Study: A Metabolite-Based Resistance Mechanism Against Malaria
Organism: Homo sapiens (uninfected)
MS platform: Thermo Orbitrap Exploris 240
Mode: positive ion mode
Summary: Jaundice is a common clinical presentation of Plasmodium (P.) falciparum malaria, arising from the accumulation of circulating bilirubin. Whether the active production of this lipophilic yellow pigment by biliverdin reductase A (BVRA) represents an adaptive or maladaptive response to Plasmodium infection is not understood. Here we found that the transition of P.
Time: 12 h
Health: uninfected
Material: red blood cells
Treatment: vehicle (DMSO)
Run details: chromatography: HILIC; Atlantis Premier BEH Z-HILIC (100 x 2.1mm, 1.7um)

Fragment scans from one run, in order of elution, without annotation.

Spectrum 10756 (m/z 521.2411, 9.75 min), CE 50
Weak (≤ 10 %): 214.226,241.932,261.088,465.026,514.470. Very strong (> 70 %): 283.070.

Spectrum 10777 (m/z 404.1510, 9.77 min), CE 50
Strong (30–70 %): 85.583,92.810,103.156. Very strong (> 70 %): 62.221,100.870,239.107,345.837.

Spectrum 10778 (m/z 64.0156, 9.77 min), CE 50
Very strong (> 70 %): 48.811.

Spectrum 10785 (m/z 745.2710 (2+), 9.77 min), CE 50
Strong (30–70 %): 176.367. Very strong (> 70 %): 261.088.

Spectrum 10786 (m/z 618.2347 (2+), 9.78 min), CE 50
Strong (30–70 %): 262.766,297.042,317.851,483.362. Very strong (> 70 %): 261.089.

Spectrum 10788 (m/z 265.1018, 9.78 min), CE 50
Weak (≤ 10 %): 59.112,65.901,72.659,94.517,95.294. Medium (10–30 %): 114.072. Very strong (> 70 %): 247.092.

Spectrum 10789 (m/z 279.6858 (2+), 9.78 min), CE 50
Medium (10–30 %): 67.139,70.065,70.382,85.795,147.357,155.308,166.012,183.149,240.435,306.218,501.782. Strong (30–70 %): 84.081,120.081. Very strong (> 70 %): 206.152,279.686.

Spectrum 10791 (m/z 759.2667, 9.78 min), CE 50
Weak (≤ 10 %): 261.089,283.029,283.111. Very strong (> 70 %): 283.070.

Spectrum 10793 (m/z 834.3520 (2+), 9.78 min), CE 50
Strong (30–70 %): 162.442,388.775,623.230. Very strong (> 70 %): 178.492,228.430,972.876.

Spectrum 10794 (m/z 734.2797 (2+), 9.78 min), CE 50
Very strong (> 70 %): 175.820,191.066,259.940,467.404,566.200.

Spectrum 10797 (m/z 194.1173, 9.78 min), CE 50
Weak (≤ 10 %): 138.051. Medium (10–30 %): 58.065,107.049. Strong (30–70 %): 194.117. Very strong (> 70 %): 135.044.

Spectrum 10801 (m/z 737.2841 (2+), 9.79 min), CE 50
Weak (≤ 10 %): 157.133. Very strong (> 70 %): 261.088.
